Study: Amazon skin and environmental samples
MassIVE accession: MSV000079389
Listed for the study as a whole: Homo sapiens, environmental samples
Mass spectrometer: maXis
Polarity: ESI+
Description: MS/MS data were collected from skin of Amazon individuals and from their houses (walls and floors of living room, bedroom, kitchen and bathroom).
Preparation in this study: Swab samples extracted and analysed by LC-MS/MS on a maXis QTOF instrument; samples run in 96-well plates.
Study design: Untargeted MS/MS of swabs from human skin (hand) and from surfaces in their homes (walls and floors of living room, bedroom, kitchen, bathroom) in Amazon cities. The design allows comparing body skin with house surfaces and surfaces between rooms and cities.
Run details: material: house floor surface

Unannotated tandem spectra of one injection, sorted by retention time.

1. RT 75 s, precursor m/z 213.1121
[93.0706[42];95.0501[46];99.0435[74];100.0790[42];109.0708[44];121.0627[43];125.0579[86];135.0822[58];137.0975[79];143.1093[40];149.0025[46];151.0402[100];151.1169[43];153.0285[45];153.0518[64];155.0691[74];155.1135[52];155.1434[49];167.0699[64];177.0873[44];183.1677[63];193.0950[55];195.0648[82];195.1020[51];195.1363[64];196.1116[42];197.1241[41];209.0041[48]]

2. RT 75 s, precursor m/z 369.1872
[167.0665[18];172.1330[22];175.0009[14];179.0823[26];180.0893[28];181.0858[30];183.0998[100];184.1010[18];189.0117[14];195.0587[22];199.0901[22];203.0547[14];209.0787[56];211.0510[18];211.0918[25];212.1051[14];225.1064[14];227.0591[15];229.0843[17];229.1488[19];240.1168[20];241.1035[15];241.1437[14];248.1240[14];251.0071[14];278.0384[14];290.1034[13];369.1871[14]]

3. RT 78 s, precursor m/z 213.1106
[99.0436[17];103.0401[18];121.0666[15];121.1016[16];125.0959[18];127.1096[17];135.0406[23];137.0594[17];140.0462[22];149.0582[16];149.0972[29];151.0389[25];153.0458[19];153.0920[22];155.1086[19];167.0075[22];167.0691[15];168.0779[16];179.0664[20];183.0064[20];194.0410[16];195.0979[16];195.1257[17];198.0912[17];201.0569[16];203.0717[15];204.0475[21];213.1080[100]]

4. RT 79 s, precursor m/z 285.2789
[99.0812[29];99.1109[18];103.0724[20];110.0572[20];114.0640[20];123.0785[19];134.0675[18];143.1118[19];146.9591[19];151.0406[19];155.1001[19];169.0432[18];169.0949[24];179.0824[20];187.0735[18];197.0489[23];199.0324[18];201.0766[19];205.0711[19];206.9800[22];213.1227[18];216.1458[20];235.0548[25];249.0363[20];267.1193[18];267.1512[25];268.1617[18];285.2819[100]]

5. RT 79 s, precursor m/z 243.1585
[81.0717[48];85.0648[80];97.0634[40];101.0260[42];107.0855[46];115.0743[53];140.0485[74];143.1075[43];149.0172[47];151.1237[43];165.0901[42];171.0653[42];171.0862[43];173.1361[50];179.1462[43];181.0591[60];181.0832[41];183.1010[100];183.1522[46];187.0670[58];193.0868[52];198.1415[40];201.0259[40];203.0434[44];207.1098[58];207.1415[48];225.0752[40];225.1879[40]]

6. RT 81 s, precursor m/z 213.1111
[81.0670[54];94.0704[44];95.0893[51];97.0691[47];105.0639[62];121.1015[46];125.0626[81];125.1026[43];127.0378[80];130.0876[49];144.0009[50];156.0560[53];158.9776[43];160.0774[43];160.1152[46];167.0768[100];167.1051[42];169.0044[43];169.1259[41];179.1089[49];186.0769[59];187.0001[43];187.0300[41];193.0619[43];195.1009[49];195.1346[58];197.1270[55];205.0625[60]]

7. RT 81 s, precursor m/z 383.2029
[95.0854[16];109.0646[9];139.0738[9];147.0941[9];171.1017[9];180.0840[9];181.0835[10];183.0990[100];184.0999[15];199.0935[26];201.0737[9];201.1023[8];209.0794[34];210.0833[9];212.0939[10];221.0810[12];222.0811[9];223.0953[44];224.0970[14];225.0718[27];225.1096[46];268.1632[9];294.1093[12];301.1262[11];304.6691[11];349.1159[9];349.1939[9];365.1760[9]]

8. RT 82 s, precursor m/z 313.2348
[92.0586[28];95.0486[23];127.0782[29];139.0035[23];141.0908[28];155.0815[23];157.0808[44];159.0278[31];176.0623[24];181.9939[23];183.1000[85];191.0260[25];193.0784[30];197.0907[23];199.0766[24];199.0952[54];210.0199[26];211.1698[35];219.1137[26];222.0841[27];226.0717[28];232.0985[29];234.1139[39];235.0700[26];239.0952[38];257.0876[29];277.1772[25];313.2309[100]]

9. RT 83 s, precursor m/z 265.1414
[91.0561[22];98.9822[18];101.0619[21];115.0768[22];125.0648[18];130.0422[20];151.0369[18];152.0626[26];152.1028[19];153.0556[20];153.0974[20];165.0095[19];173.0445[22];174.0606[18];184.0378[21];191.0891[23];194.9475[20];195.1335[18];198.0519[22];199.0828[21];202.0644[19];207.1015[20];208.0932[21];209.1277[18];247.1386[22];249.0613[18];257.0754[23];265.1429[100]]

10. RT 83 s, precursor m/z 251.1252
[83.0472[12];95.0893[16];97.1024[14];137.0579[24];143.1125[13];145.0182[17];157.0733[11];163.1023[16];165.0759[15];167.0691[12];173.0837[13];174.0842[13];180.1053[12];183.0671[11];186.0742[15];187.0816[16];189.0199[14];192.1073[12];194.0908[15];209.1162[13];211.0063[14];220.0888[13];226.0328[11];231.0578[13];231.0849[13];233.1240[14];234.0925[13];251.1274[100]]

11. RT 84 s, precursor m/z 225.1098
[91.0561[12];93.0723[12];95.0481[11];97.0632[12];99.0811[13];109.1028[15];114.0904[12];119.0863[15];123.1181[13];125.0940[13];127.1144[13];137.0998[12];138.0652[12];147.0410[13];147.0826[15];150.0941[12];151.0772[13];153.1638[12];154.0138[16];161.1330[11];163.0744[11];165.0861[11];184.9721[17];185.1208[13];194.0714[14];203.0971[12];207.1397[14];225.1103[100]]

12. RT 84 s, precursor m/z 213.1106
[93.0704[31];95.0854[33];102.9694[33];111.0458[32];115.0747[31];133.0215[32];133.0344[37];133.1001[30];135.0821[30];141.0926[29];144.0192[32];149.0996[32];151.0748[39];152.0783[33];166.0617[32];173.0758[30];177.0520[31];180.0386[37];181.0671[36];191.0781[37];192.0797[35];193.0871[34];194.0714[43];195.0613[39];199.0211[31];199.0575[30];203.0348[38];213.1094[100]]

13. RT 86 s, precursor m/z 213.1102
[97.0259[37];99.0447[35];111.0123[32];115.0512[33];118.0429[39];127.9806[33];128.0346[41];131.0917[40];136.1183[38];137.0648[37];147.0482[33];147.0723[44];153.0570[34];167.0707[44];170.9794[33];172.1016[33];177.0897[49];177.1719[51];179.1088[37];181.0779[37];191.0918[42];194.0824[54];197.0934[37];197.1140[50];200.0769[35];205.0367[37];211.1333[33];213.1107[100]]

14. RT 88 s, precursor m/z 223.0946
[84.0812[12];97.9706[11];105.0699[14];107.0826[11];109.0874[13];113.0724[11];115.0746[12];124.9580[11];137.1021[21];141.9629[11];147.1157[13];150.0843[12];159.0879[14];162.0579[12];165.0506[13];166.1247[12];169.0845[12];173.0470[11];178.0886[13];179.0636[20];181.0857[14];183.0977[11];189.1347[11];202.1095[11];205.0875[18];207.1398[17];211.0525[13];223.0947[100]]

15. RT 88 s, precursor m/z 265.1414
[99.0435[21];125.0580[16];130.0477[23];131.0393[16];143.0855[16];149.0243[15];174.0501[23];177.0449[20];180.0973[15];183.0197[16];188.0890[20];197.0069[17];199.0659[16];203.0263[17];211.0987[16];216.0638[16];222.0454[16];223.0731[23];229.0735[16];231.1408[17];237.0754[21];241.0608[18];247.1278[17];248.1083[18];249.0894[16];249.1470[23];256.1162[16];265.1418[100]]

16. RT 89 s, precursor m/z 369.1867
[114.0915[22];125.0971[18];152.0513[18];155.0468[19];169.0922[23];182.0555[21];183.1002[100];184.1028[28];193.0728[17];195.0585[26];195.0974[28];197.0737[17];207.0648[29];207.0947[32];208.0767[19];209.0069[17];209.0784[52];210.0832[30];211.0931[17];213.1068[18];214.1469[18];226.1045[17];252.0411[20];257.9616[20];266.1316[19];285.1874[19];367.1425[18];367.2004[25]]

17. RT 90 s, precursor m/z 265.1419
[93.0339[21];93.0665[24];96.0473[23];99.0415[20];112.0894[28];131.0871[18];143.1021[18];153.0522[32];153.0899[18];165.0988[20];166.0453[19];167.9978[17];170.0785[18];174.0894[19];175.0823[24];178.0806[21];186.0767[20];189.1319[30];200.0909[22];202.0544[24];207.1000[35];207.1486[23];211.0639[29];217.0613[21];231.1362[34];246.2361[22];249.0789[18];265.1407[100]]

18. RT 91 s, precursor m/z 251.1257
[91.9823[17];101.0958[14];137.0718[13];138.0534[13];141.0902[13];145.0876[16];151.0747[14];157.0957[12];171.0626[12];171.0833[14];179.0316[13];181.0964[13];183.0250[12];184.0862[15];185.0315[14];186.0950[20];190.0708[15];193.0838[13];194.0436[16];194.1017[14];211.0177[12];215.1266[12];216.0579[14];221.0634[14];229.0193[20];235.0954[12];235.1228[14];251.1231[100]]

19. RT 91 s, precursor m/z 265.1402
[95.0892[28];135.0751[13];137.1347[15];139.1113[14];149.0617[13];162.0832[15];171.1198[14];172.1120[13];179.0807[15];180.0936[13];180.1533[18];181.0857[14];183.0815[13];197.0283[23];199.0772[13];201.0990[19];203.1027[21];205.1268[14];209.1161[15];219.0723[14];219.1429[15];221.1132[14];226.0775[16];231.1301[18];249.0685[14];249.1228[16];249.1470[17];265.1411[100]]

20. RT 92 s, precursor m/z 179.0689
[95.0505[40];101.0979[95];105.0353[42];107.0497[32];107.0868[47];111.9674[55];118.0484[62];119.0526[67];119.0842[32];125.0990[59];130.9984[32];132.0654[50];135.0845[53];136.1146[54];142.0980[32];143.1068[64];145.0637[55];146.0687[40];147.0434[47];155.0716[38];156.9762[44];162.0865[35];163.0795[42];168.0908[47];170.0761[42];170.0942[80];171.0890[46];179.0661[100]]

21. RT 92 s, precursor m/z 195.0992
[89.0583[54];95.0563[78];99.0495[50];119.9622[66];125.0937[57];126.9527[54];133.0680[62];135.0891[54];135.1194[72];136.0752[61];137.0591[57];149.0972[65];149.1263[60];151.0357[54];155.0641[87];159.0378[52];159.0629[70];164.0583[64];165.0810[67];169.0484[61];172.9882[53];176.0738[62];177.0555[57];178.0861[66];179.0663[74];186.0796[58];187.0273[62];195.0969[100]]

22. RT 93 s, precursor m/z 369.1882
[101.0619[18];108.0848[14];147.0940[13];157.0808[27];181.0805[27];182.0690[15];183.0973[100];188.1245[13];191.0891[16];195.0669[13];199.0842[13];201.0765[18];206.9943[17];207.0657[20];209.0797[68];211.0927[34];211.1211[13];211.1710[13];212.0898[19];213.1040[24];223.0963[16];223.1459[14];264.1028[16];272.1331[14];272.1790[16];288.0956[15];309.1128[13];349.2125[13]]

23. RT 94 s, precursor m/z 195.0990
[84.0229[34];99.0811[23];103.0562[28];105.0679[26];108.0910[44];111.0752[28];121.0993[23];128.0211[35];130.0513[33];134.1042[37];140.9982[27];149.0292[33];149.0996[31];150.1233[23];151.0381[23];151.0650[38];154.1249[24];157.0883[36];167.1127[31];173.0000[26];175.0719[24];176.1098[35];177.0211[27];177.0476[32];177.1323[30];178.0993[26];179.0674[30];195.1012[100]]

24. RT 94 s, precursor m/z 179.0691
[91.0315[30];91.0561[39];93.0666[26];95.0854[25];95.9714[27];99.0455[31];105.0347[56];109.0667[33];109.1011[31];110.0259[34];119.0885[34];120.0363[33];122.1012[24];125.0950[34];134.0950[26];137.0370[33];138.0675[36];139.9779[27];144.1123[32];147.0193[32];148.0697[25];158.0940[49];159.0202[36];160.0774[31];162.0833[28];168.0727[31];171.0859[32];179.0699[100]]

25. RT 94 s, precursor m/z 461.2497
[133.0519[50];135.0614[31];145.0541[28];153.0285[33];158.1040[31];179.0903[35];182.0153[32];200.0883[32];207.1401[29];235.1370[35];237.1226[32];259.0421[53];261.1164[29];267.1080[29];267.1581[30];271.1109[28];281.1384[45];283.1519[29];289.0961[34];294.1126[41];297.0760[33];301.1421[100];302.1481[43];303.2099[34];309.1617[28];347.1573[36];381.1273[34];427.1154[29]]

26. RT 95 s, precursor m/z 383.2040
[100.0352[11];112.0916[11];127.1117[11];129.0963[13];143.1086[12];144.1075[12];181.0804[13];183.0987[100];184.1033[21];199.0603[18];199.0968[12];203.0716[20];207.0956[20];209.0842[23];211.0935[13];221.0956[11];221.1192[11];223.0508[11];223.0945[71];225.0762[22];225.1097[53];243.0614[13];254.1317[11];284.1678[15];310.9119[13];320.1247[14];341.1423[12];343.0999[14]]

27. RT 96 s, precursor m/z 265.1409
[99.0455[22];109.0646[20];155.1087[21];170.0864[20];171.0835[19];177.0872[19];180.0946[22];183.0977[22];183.9245[19];185.0884[19];190.0956[19];193.9883[20];200.0854[26];201.0201[22];204.0672[21];207.0743[38];207.0988[27];209.0817[19];213.1574[19];223.0568[22];223.0972[42];231.1030[21];247.0698[19];247.1011[19];248.1960[20];249.1271[23];252.1674[24];265.1424[100]]

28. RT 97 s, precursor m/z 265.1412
[81.0699[20];93.0724[21];107.0724[17];153.0901[18];155.0518[22];158.0716[20];173.0923[18];181.0568[18];185.0939[21];193.0205[19];194.0881[25];201.0992[18];207.0144[20];208.0654[20];211.1017[19];215.0424[21];219.1078[17];223.1074[20];224.0914[17];225.1252[19];236.0281[17];237.0003[20];245.1115[19];247.1106[17];249.0551[19];249.1147[17];249.1413[17];265.1386[100]]

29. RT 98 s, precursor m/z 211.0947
[89.0620[31];91.0523[30];96.0532[29];97.0267[32];99.0423[57];123.0829[33];125.0602[61];130.0808[32];136.1239[30];148.0721[30];149.0249[34];150.0965[31];151.0493[36];151.1130[39];153.0900[85];156.9986[28];166.0428[37];167.0408[32];167.0691[52];189.0992[30];189.1347[28];190.0737[32];192.0742[35];195.1020[33];200.0742[33];201.0568[33];204.0843[28];211.0955[100]]

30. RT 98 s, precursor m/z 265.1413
[85.0666[23];91.0504[21];95.0893[25];97.0646[24];109.0646[22];109.1073[22];132.1020[24];143.1069[31];147.1157[34];148.9952[21];153.0876[23];161.0674[23];166.9997[23];169.0044[23];188.0754[26];192.0825[25];199.0912[24];209.0472[22];223.0954[23];233.0686[30];241.0589[46];243.9984[31];246.0647[26];247.0886[23];249.0738[27];250.1543[25];256.1322[23];265.1421[100]]
